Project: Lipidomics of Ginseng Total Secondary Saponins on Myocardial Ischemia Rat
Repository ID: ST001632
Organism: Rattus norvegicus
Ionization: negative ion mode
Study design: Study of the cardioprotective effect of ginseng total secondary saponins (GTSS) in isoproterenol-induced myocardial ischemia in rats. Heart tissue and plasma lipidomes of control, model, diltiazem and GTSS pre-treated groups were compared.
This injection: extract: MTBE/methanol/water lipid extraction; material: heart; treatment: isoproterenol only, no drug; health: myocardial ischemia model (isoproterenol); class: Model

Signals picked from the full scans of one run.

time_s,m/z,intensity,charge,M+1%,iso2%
767,788.544,2.4e5,1,43,-
767,856.608,9.1e4,1,54,15
767,834.526,5.9e4,1,51,11
767,804.554,5.7e4,1,51,-
767,789.612,1.7e4,1,49,-
767,767.559,1.6e4,-,-,-
767,767.574,1.6e4,1,26,-
768,868.607,8.3e4,1,44,18
768,767.581,1.8e4,1,32,-
769,764.580,5.3e4,1,31,86
769,818.591,4.6e4,1,44,-
769,776.560,2.5e4,1,43,-
770,742.538,3.0e6,1,40,8
771,752.559,5.2e4,1,54,-
771,840.612,2.8e4,1,54,-
771,816.531,1.8e4,1,45,39
772,792.553,1.2e6,1,47,9
772,882.622,2.6e5,1,52,17
772,768.555,2.3e5,1,49,15
772,790.596,1.5e5,1,43,9
772,844.606,1.0e5,1,52,12
772,810.526,5.8e4,1,52,11
772,815.627,2.7e4,1,48,-
772,860.541,2.2e4,1,48,-
772,802.559,1.6e4,1,49,-
773,780.554,2.2e5,1,48,12
773,778.574,5.4e4,1,47,-
773,816.611,2.8e4,-,-,-
774,806.590,9.6e5,1,43,10
774,818.569,7.9e4,1,61,-
774,403.295,3.9e4,-,-,-
774,730.538,2.2e4,-,-,-
775,962.678,6.3e4,1,63,-
775,874.578,3.0e4,-,-,-
775,862.557,2.9e4,1,45,-
775,908.638,1.7e4,1,52,-
776,794.569,5.1e5,1,53,15
777,832.604,3.4e6,1,46,11
777,416.303,1.4e5,2,52,-
777,416.308,3.1e4,-,-,-
778,803.626,5.1e5,1,49,13
778,858.621,2.5e5,1,52,14
778,900.593,8.1e4,1,52,18
778,756.554,4.4e4,1,37,-
778,401.813,2.1e4,-,-,-
778,702.543,1.7e4,-,-,-
780,855.657,5.3e5,1,49,13
780,897.629,2.3e4,1,54,-
780,871.614,2.3e4,1,68,-
780,923.646,2.2e4,1,70,-
780,427.829,1.9e4,2,49,-
780,816.574,1.9e4,1,53,-
781,1185.734,3.9e5,1,69,26
781,829.642,3.8e5,1,52,14
781,610.540,2.0e5,1,42,6
781,718.538,1.1e5,1,47,11
781,884.638,3.1e4,1,42,-
781,564.536,1.9e4,-,-,-
781,868.642,1.8e4,-,-,-
781,592.363,1.6e4,2,72,-
782,820.585,4.6e4,1,42,-
782,842.589,1.6e4,1,72,-
783,636.556,9.3e4,1,35,-
784,744.552,1.9e6,1,43,9
784,770.569,1.7e5,1,47,11
784,812.540,9.3e4,1,44,13
784,820.605,2.8e4,1,56,-
784,1186.689,2.6e4,1,41,-
784,910.653,2.5e4,1,51,-
784,838.556,1.6e4,1,52,-
785,846.621,8.9e4,1,54,17
785,805.643,3.5e4,1,41,-
785,808.584,2.1e4,1,47,-
785,976.693,2.1e4,1,74,-
786,857.676,1.6e4,-,-,-
787,792.611,6.5e4,1,51,13
787,875.685,1.6e4,1,48,-
788,817.642,3.0e5,1,46,11
788,780.590,7.5e4,1,48,17
788,612.556,4.7e4,1,41,-
788,885.629,3.2e4,1,53,-
788,688.587,2.6e4,1,62,-
789,869.674,1.8e4,1,41,-
790,843.657,4.3e5,1,50,14
790,911.645,6.2e4,1,46,12
790,822.600,5.2e4,1,50,15
790,826.558,2.3e4,1,48,-
790,421.829,1.7e4,-,-,-
790,759.557,1.6e4,-,-,-
791,624.556,1.0e5,1,42,7
791,732.545,7.4e4,-,-,-
791,758.569,4.4e4,1,45,-
791,796.585,3.7e4,1,58,11
791,872.616,3.4e4,1,52,-
791,863.483,2.7e4,1,45,-
791,846.599,1.7e4,1,46,-
792,733.541,2.9e5,1,47,11
792,689.535,2.0e5,1,44,9
793,650.572,1.5e5,1,42,8
793,834.622,1.0e5,1,50,14
793,676.587,3.5e4,1,47,-
794,990.708,1.7e5,1,58,21
794,860.637,1.1e5,1,53,14
794,1016.725,9.4e4,1,60,22
794,683.526,5.5e4,1,48,-
794,1188.753,4.6e4,-,-,-
794,936.668,3.3e4,1,44,-
794,910.653,2.2e4,-,-,-
794,1058.695,2.0e4,-,-,-
794,944.703,1.7e4,-,-,-
794,665.535,1.6e4,1,37,-
795,709.542,3.6e4,1,46,-
796,886.652,3.3e4,1,54,14
797,857.672,2.0e6,1,48,12
797,925.661,1.5e5,1,53,17
797,428.837,8.2e4,2,52,-
797,848.649,2.2e4,1,29,-
797,428.842,1.6e4,-,-,-
797,870.622,1.6e4,1,58,-
798,831.657,1.5e6,1,47,12
798,899.645,1.7e5,1,51,14
798,415.829,6.4e4,2,44,-
798,912.669,3.2e4,1,49,-
799,883.689,3.0e4,1,43,-
799,844.605,2.2e4,1,59,-
799,951.233,1.8e4,1,94,-
799,638.572,2.5e5,1,43,10
799,848.616,4.7e4,1,54,13
799,592.567,2.5e4,1,38,-
799,746.570,1.9e4,1,47,-
800,772.585,5.8e4,1,43,15
800,822.601,2.7e4,1,40,-
800,677.583,2.6e4,1,33,-
800,854.671,2.3e4,1,47,25
800,993.649,1.5e4,1,51,-
801,690.603,4.3e5,1,46,10
801,664.587,2.8e5,1,38,8
801,644.598,2.4e4,1,44,-
801,655.562,2.4e4,1,35,-
801,828.656,1.8e4,1,58,-
801,758.591,1.6e4,1,45,-
802,1004.725,8.3e4,1,55,18
802,707.593,5.5e4,1,39,-
802,681.577,5.3e4,1,38,-
802,729.614,4.2e4,1,53,14
802,703.598,4.1e4,1,44,-
802,798.601,2.9e4,1,46,-
802,680.574,2.8e4,-,-,-
802,654.558,1.9e4,-,-,-
802,618.582,1.7e4,-,-,-
803,824.617,2.4e4,1,55,-
804,859.692,3.8e4,1,64,20
804,833.676,3.1e4,1,57,-
804,853.575,2.0e4,1,33,-
806,640.588,1.6e4,1,40,-
807,900.668,1.9e4,1,46,-
807,939.676,1.7e4,1,49,18
807,749.587,1.6e4,1,57,-
808,845.673,1.6e6,1,48,12
808,913.661,2.0e5,1,53,15
808,871.690,1.2e5,1,48,14
808,422.837,5.5e4,2,58,-
808,981.649,3.7e4,1,49,-
808,929.636,1.9e4,1,47,-
808,862.665,1.9e4,1,49,-
808,835.645,1.6e4,1,53,35
809,874.632,1.9e4,1,45,-
810,652.587,9.3e4,1,44,9
811,704.619,3.0e4,1,40,-
812,678.602,4.6e5,1,42,10
812,888.668,3.6e4,1,52,15
812,717.614,3.2e4,1,45,14
812,938.684,2.7e4,1,49,-
812,862.652,2.2e4,1,51,9
812,632.598,2.0e4,1,48,-
812,685.542,1.9e4,1,39,-
812,668.575,1.9e4,1,58,32
812,842.672,1.6e4,1,55,-
813,1018.741,1.8e5,1,58,19
813,711.557,6.1e4,1,39,10
813,1086.729,3.2e4,1,65,18
813,695.593,3.1e4,1,45,-
813,710.561,1.5e4,-,-,-
814,826.558,3.1e4,1,44,20
815,1189.765,2.4e4,1,68,-
816,914.684,3.4e4,1,54,19
817,885.706,5.1e4,1,52,16
817,872.638,1.8e4,1,55,-
818,859.689,2.5e6,1,52,13
818,927.677,2.7e5,1,52,15
818,429.845,7.1e4,2,66,-
818,995.666,4.3e4,1,48,14
818,876.681,2.6e4,1,44,-
818,849.661,2.6e4,1,48,26
818,943.652,2.1e4,1,68,-
818,429.851,2.0e4,2,48,-
818,799.670,1.6e4,1,47,-
819,723.502,3.8e4,1,45,9
819,646.614,3.1e4,1,46,-
819,850.632,2.5e4,1,51,14
820,692.619,1.1e6,1,47,10
820,666.603,4.0e5,1,43,9
820,705.615,4.1e4,1,45,-
820,620.599,2.4e4,1,40,-
820,734.591,1.7e4,1,47,-
821,856.688,5.1e4,1,57,22
821,800.617,3.0e4,1,51,11
821,682.590,2.8e4,-,-,-
821,683.594,2.5e4,1,34,20
822,731.630,5.9e4,1,51,15
822,760.607,3.0e4,1,44,13
822,718.635,2.1e4,1,56,-
822,1025.254,1.9e4,1,78,63
823,709.610,4.5e4,1,42,-
823,826.633,2.0e4,1,54,14
824,771.638,1.7e4,1,51,-
826,668.619,1.9e4,1,42,-
828,713.473,5.5e4,1,38,30
828,861.709,2.2e4,1,66,21
829,873.706,2.2e5,1,50,14
829,941.694,5.6e4,1,52,14
829,779.598,2.1e4,1,58,14
831,680.619,4.7e5,1,40,9
831,706.635,1.1e5,1,46,11
831,697.609,3.6e4,1,51,10
831,748.607,3.4e4,1,47,12
831,719.630,3.3e4,1,47,-
831,740.492,3.2e4,1,38,-
831,670.591,2.8e4,1,45,40
831,634.614,1.7e4,1,38,-
833,826.558,4.2e4,1,45,28
834,916.702,1.9e4,1,59,16
834,890.685,1.9e4,1,58,13
836,1009.749,3.1e4,1,59,20
836,836.587,2.7e4,-,-,-
842,762.623,6.4e4,1,39,11
842,720.651,3.6e4,1,49,14
843,694.634,1.3e6,1,46,9
843,684.606,4.9e4,1,44,33
843,648.630,4.5e4,1,42,8
843,887.722,4.2e4,1,54,21
843,711.625,4.0e4,1,48,10
843,733.646,2.0e4,1,42,16
844,828.649,4.1e4,1,53,14
850,696.651,1.9e4,1,50,9
852,714.477,1.5e4,-,-,-
853,708.651,9.2e4,1,50,12
853,725.642,1.5e4,1,48,-
868,722.667,2.1e4,1,53,12
871,826.558,3.7e4,-,-,-
887,723.476,2.6e4,-,-,-
893,723.978,2.2e4,-,-,-
910,740.491,3.8e4,-,-,-
927,713.472,4.9e4,1,38,-
927,826.557,4.8e4,1,51,-
927,853.576,3.3e4,-,-,-
940,715.469,1.6e4,-,-,-
964,827.561,1.8e4,-,-,-
